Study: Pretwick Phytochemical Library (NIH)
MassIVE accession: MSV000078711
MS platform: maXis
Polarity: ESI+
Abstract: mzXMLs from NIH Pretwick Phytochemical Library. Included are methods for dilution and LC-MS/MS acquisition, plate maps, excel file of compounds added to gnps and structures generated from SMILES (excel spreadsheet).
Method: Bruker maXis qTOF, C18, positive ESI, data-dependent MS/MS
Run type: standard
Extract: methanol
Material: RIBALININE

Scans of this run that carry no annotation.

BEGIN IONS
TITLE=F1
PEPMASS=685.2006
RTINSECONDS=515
175.9541 63
216.1352 77
402.1939 68
404.2036 93
407.2433 62
577.3712 72
628.4478 83
683.4150 100
683.5060 74
683.5414 91
END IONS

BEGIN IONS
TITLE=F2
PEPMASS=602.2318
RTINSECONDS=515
161.0586 50
179.0700 49
207.0641 69
225.0768 94
378.1772 18
433.2478 31
490.3176 23
493.2778 52
545.3798 100
600.4248 41
END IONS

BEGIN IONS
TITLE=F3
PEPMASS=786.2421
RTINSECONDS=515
122.0984 100
254.1540 63
272.1600 66
279.0866 78
282.1471 69
300.1626 90
346.1627 100
554.3392 68
666.4604 51
727.5042 54
END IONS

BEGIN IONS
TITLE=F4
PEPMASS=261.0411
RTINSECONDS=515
191.0887 80
206.1000 62
233.1097 29
234.1215 100
248.1288 82
END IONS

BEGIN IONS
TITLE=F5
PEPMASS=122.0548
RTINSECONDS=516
106.0655 100
107.0727 81
108.0752 23
118.0620 24
END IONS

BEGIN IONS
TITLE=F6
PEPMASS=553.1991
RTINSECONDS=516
145.1005 19
158.9647 17
216.9189 17
265.9531 18
298.3393 22
299.3624 17
550.6255 100
551.3486 29
551.4233 24
551.6313 46
END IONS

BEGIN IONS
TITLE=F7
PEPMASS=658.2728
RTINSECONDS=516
179.0644 55
207.0659 40
225.0760 100
243.0871 48
434.2498 40
489.3145 42
546.3685 40
547.3770 35
549.3322 54
601.4456 41
END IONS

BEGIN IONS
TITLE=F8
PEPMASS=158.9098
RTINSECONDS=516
104.0539 59
118.0641 66
120.0294 48
131.0883 60
145.0783 100
146.0878 86
147.1069 90
END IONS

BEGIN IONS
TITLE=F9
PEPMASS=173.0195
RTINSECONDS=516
119.0740 41
126.0627 46
128.0616 39
144.0810 42
145.0718 40
156.0647 47
159.0350 45
159.0914 100
160.0948 83
171.1024 41
END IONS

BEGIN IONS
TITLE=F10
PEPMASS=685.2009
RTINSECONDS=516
215.0909 32
220.2235 33
242.1201 29
244.0658 30
295.1216 32
402.1910 37
497.2670 36
519.3660 100
576.3412 45
577.3676 75
END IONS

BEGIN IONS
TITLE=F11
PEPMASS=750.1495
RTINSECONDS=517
653.3151 8
693.3494 21
694.3582 15
695.3486 8
709.3792 100
710.3833 54
711.3779 50
712.3738 17
713.3804 5
748.5087 4
END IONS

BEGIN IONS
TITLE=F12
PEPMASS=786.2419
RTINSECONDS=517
122.0966 100
254.1573 49
282.1436 39
300.1613 59
318.1714 33
346.1678 76
554.3482 44
614.3637 50
726.4923 55
727.5065 32
END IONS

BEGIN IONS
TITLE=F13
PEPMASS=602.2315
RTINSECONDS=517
119.0524 30
179.0685 59
225.0746 100
226.0818 35
433.2540 42
490.3047 39
490.3180 29
491.3059 31
545.3767 40
600.4205 33
END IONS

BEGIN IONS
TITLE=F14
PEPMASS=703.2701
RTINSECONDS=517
226.9494 80
256.1350 70
320.1518 39
528.3245 30
529.3172 35
591.3926 44
592.3954 31
699.5239 46
700.4625 48
701.4758 100
END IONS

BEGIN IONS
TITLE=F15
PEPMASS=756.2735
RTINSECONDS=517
158.9635 25
228.1446 21
320.1503 18
584.4020 23
696.3364 23
697.3592 22
710.3683 24
711.3737 76
712.3777 100
713.3776 27
END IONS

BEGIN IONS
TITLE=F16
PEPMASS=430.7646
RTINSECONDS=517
158.9635 45
158.9900 40
179.1751 32
225.0641 32
226.9489 100
243.0687 36
311.3003 99
312.2970 73
386.2686 34
428.3466 34
END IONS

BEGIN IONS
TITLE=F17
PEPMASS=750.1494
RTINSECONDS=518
331.1470 7
487.1778 7
693.3441 16
694.3490 17
695.3387 9
696.3575 7
709.3791 100
710.3809 49
711.3788 65
712.3794 20
END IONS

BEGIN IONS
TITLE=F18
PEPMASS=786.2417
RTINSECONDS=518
122.0964 100
228.1799 18
272.1665 33
273.1501 30
283.1507 18
300.1592 25
346.1645 38
347.1656 22
554.3403 19
726.4761 37
END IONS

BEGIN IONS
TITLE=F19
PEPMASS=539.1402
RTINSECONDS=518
158.9723 9
441.2109 22
442.2099 16
497.2775 100
498.2819 42
499.2891 11
536.6429 8
537.3376 10
537.3914 12
537.4731 8
END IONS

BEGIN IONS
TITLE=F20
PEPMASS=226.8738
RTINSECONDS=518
167.0807 47
169.0804 47
170.0783 51
171.1077 38
183.0900 100
185.1029 80
196.1177 44
208.1021 48
210.1162 44
225.1363 45
END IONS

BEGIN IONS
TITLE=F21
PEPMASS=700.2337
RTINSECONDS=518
228.1373 34
256.1313 59
261.1089 35
274.1438 48
311.2861 32
320.1492 100
479.2594 32
528.3185 49
588.3556 37
640.4532 38
END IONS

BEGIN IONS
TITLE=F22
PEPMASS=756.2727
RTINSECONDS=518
226.9485 41
320.1479 60
472.2705 48
584.3848 35
685.4382 57
687.4366 35
696.5184 58
711.3842 100
712.3862 72
713.3944 49
END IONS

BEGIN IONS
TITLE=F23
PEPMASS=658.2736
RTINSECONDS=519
202.8981 39
207.0651 48
217.2268 39
225.0786 100
283.2590 39
371.1650 41
434.2546 58
489.3170 48
546.3686 92
547.3832 62
END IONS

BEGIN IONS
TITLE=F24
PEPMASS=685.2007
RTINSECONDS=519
440.2040 78
491.4074 67
519.3749 72
624.7549 65
669.2890 76
682.6548 81
683.4222 100
END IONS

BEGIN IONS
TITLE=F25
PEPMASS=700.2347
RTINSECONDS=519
228.1377 54
246.1500 63
256.1290 40
274.1433 40
302.1361 56
320.1463 91
416.2037 40
528.3322 59
529.3273 41
640.4483 100
END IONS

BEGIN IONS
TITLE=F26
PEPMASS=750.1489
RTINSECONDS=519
655.3055 10
685.4345 18
693.3446 14
694.3544 16
695.3498 14
709.3766 100
710.3857 50
711.3774 58
712.3744 19
713.3819 10
END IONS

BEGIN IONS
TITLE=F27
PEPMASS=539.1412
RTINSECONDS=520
184.8852 34
226.9516 28
233.0425 23
283.2820 35
371.1974 23
441.1962 29
497.2709 100
498.2578 43
537.3344 36
537.3901 40
END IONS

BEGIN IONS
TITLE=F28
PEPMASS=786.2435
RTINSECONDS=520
107.0738 7
122.0967 100
123.0955 19
282.1481 5
300.1518 5
310.1476 5
346.1626 8
405.2196 5
505.2715 6
685.4355 6
END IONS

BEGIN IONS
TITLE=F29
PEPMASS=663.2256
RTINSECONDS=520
225.0782 30
327.0732 37
383.1375 83
384.1387 29
439.1999 78
440.2093 35
495.2599 100
496.2644 46
551.3291 98
661.4584 43
END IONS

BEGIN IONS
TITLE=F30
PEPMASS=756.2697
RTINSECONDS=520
246.1494 41
320.1517 73
472.2670 53
584.3954 53
656.3375 38
685.4319 100
686.4343 79
695.3482 41
711.3808 82
712.3842 61
END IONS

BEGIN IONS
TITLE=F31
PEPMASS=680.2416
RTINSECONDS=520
383.1408 36
439.2046 100
440.2060 31
495.2603 83
496.2645 32
519.3702 25
551.3297 95
552.3255 32
607.3851 61
677.4787 24
END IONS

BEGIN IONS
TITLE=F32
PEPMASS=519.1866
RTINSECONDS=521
135.1158 12
248.9530 12
295.1209 23
319.2917 14
336.1816 13
407.2405 100
408.2505 38
416.3781 15
516.4082 13
517.3693 34
END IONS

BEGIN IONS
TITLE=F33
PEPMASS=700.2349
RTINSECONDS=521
226.9509 41
228.1405 92
246.1511 56
274.1510 51
292.1551 37
320.1490 54
528.3248 47
588.3586 42
591.3824 52
640.4501 100
END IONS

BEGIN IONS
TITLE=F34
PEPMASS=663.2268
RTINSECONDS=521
327.0776 32
383.1398 69
384.1473 16
439.2028 48
495.2673 100
496.2710 38
551.3282 63
552.3356 35
607.3853 26
661.4565 16
END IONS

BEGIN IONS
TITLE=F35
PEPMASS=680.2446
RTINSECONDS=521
383.1386 24
439.2044 100
440.2029 44
495.2627 98
496.2670 57
551.3235 87
552.3275 30
607.3950 63
608.3878 28
663.4436 23
END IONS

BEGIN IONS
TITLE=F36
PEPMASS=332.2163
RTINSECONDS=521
171.1104 42
198.1298 31
210.1227 29
231.0542 31
231.0996 31
240.2700 100
256.9071 44
274.0796 21
306.0841 21
332.2121 27
END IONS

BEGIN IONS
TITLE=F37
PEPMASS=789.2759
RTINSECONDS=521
122.0963 100
123.0959 37
124.0892 44
130.1591 62
439.2069 24
495.2774 29
505.2804 25
729.5096 23
786.5336 22
787.5521 23
END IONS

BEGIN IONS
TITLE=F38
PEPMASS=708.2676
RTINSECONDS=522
383.1388 36
495.2650 100
551.3209 51
552.3389 46
607.4075 42
608.3875 44
609.4004 33
705.4750 27
705.5100 36
706.4782 29
END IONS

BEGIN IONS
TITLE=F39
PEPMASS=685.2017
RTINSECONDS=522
440.2028 100
497.2744 73
519.3663 86
END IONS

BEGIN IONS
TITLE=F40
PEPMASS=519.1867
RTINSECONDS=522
162.0536 16
178.0286 14
222.9550 17
295.1178 23
317.0869 14
407.2414 100
408.2442 57
447.4995 18
479.8079 13
517.3704 58
END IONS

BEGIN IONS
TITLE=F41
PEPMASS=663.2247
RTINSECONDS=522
251.0496 17
327.0804 23
383.1417 55
439.2028 77
440.2049 38
495.2642 100
496.2680 38
551.3312 49
552.3311 53
607.3965 39
END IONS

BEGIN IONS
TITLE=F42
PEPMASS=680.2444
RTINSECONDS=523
383.1390 44
439.2035 66
440.2113 25
495.2642 100
496.2708 39
551.3303 84
552.3279 29
607.3890 50
608.3878 22
663.4490 22
END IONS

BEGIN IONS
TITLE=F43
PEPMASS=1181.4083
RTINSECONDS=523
226.9569 8
295.1065 4
379.9277 4
407.2370 8
407.2736 4
519.3656 100
520.3653 44
521.3767 5
685.4416 12
686.4326 9
END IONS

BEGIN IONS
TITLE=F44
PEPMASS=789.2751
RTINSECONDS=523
107.0742 22
122.0981 100
123.0979 60
124.0866 31
130.1593 47
393.1520 18
617.3981 35
685.4384 28
729.5175 30
786.5740 18
END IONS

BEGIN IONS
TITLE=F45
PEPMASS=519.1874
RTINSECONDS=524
133.0390 38
141.9552 42
224.1655 44
252.8772 38
270.3123 43
407.2421 100
408.2281 73
409.2636 41
516.1758 40
517.3669 57
END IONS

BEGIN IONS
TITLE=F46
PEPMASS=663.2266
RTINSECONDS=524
327.0753 31
383.1423 62
384.1467 22
439.2007 83
440.2038 22
495.2639 100
496.2666 32
551.3229 72
552.3282 23
607.3856 24
END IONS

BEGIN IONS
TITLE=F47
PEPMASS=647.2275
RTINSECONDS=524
123.0924 24
123.1189 28
226.9453 26
357.1451 27
467.2899 24
508.5443 27
534.0995 25
535.3226 100
536.3299 31
537.3309 37
END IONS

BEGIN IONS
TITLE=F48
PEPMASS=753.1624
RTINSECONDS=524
685.4313 100
686.4357 65
687.4306 23
693.3400 26
695.3385 23
709.3742 51
710.3799 53
711.3738 87
712.3817 36
713.3818 22
END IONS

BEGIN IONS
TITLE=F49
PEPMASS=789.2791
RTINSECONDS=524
122.0956 100
123.0979 37
124.0894 44
125.0944 20
130.1576 38
243.9424 17
279.0837 21
505.2655 26
617.3960 31
685.4223 23
END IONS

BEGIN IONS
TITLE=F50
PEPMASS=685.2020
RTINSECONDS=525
685.4352 100
END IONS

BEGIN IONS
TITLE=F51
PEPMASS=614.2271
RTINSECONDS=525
185.1568 19
227.2036 18
242.9286 17
244.9429 18
299.1005 18
390.1920 28
502.3125 100
503.3170 24
589.7454 22
611.9299 37
END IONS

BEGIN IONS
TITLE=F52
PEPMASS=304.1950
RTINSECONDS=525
171.0086 36
212.2369 100
213.2409 53
245.1049 34
256.1639 14
268.2584 35
273.1276 28
284.1470 43
287.1576 23
302.1683 34
END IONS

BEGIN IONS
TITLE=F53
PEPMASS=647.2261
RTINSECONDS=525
108.9958 56
123.8600 61
269.0152 50
373.2519 54
423.1913 78
531.3807 50
535.3232 64
536.3354 51
645.3685 50
645.4939 100
END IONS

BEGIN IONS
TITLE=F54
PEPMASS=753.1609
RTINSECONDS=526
292.1505 12
532.2721 12
645.4562 14
685.4301 100
686.4321 39
687.4388 14
693.3430 13
709.3759 45
710.3798 23
711.3782 67
END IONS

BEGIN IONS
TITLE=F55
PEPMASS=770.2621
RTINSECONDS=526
108.0814 100
109.0785 27
109.0997 18
158.9636 24
189.0909 13
194.9986 12
226.9501 25
429.3055 12
685.4319 25
686.4393 21
END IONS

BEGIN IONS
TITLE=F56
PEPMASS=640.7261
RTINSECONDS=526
107.0493 58
171.0086 61
177.0922 93
179.0709 95
193.1225 52
197.9642 53
283.2628 100
311.2902 86
607.9016 67
638.1234 50
END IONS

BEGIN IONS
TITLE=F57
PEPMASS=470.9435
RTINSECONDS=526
105.9117 13
116.0531 59
128.1450 18
172.1151 100
204.0821 11
210.1659 13
286.0428 15
288.0491 12
332.2192 13
343.9180 13
END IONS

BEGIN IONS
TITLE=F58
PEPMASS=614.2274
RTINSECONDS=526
212.1904 24
391.2206 23
476.2614 24
502.3134 100
503.3195 44
558.3749 31
611.4128 45
611.9203 28
612.4219 50
612.5289 36
END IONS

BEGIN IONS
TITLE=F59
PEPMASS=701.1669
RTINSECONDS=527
111.0460 23
155.0569 29
158.9664 41
174.0623 24
181.8812 25
226.9534 100
631.4250 25
667.3299 26
685.4462 27
698.9875 24
END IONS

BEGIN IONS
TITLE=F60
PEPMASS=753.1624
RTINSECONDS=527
585.3857 12
644.4182 14
685.4313 100
686.4356 73
693.3480 27
695.3328 20
709.3806 23
710.3793 44
711.3759 36
712.3843 16
END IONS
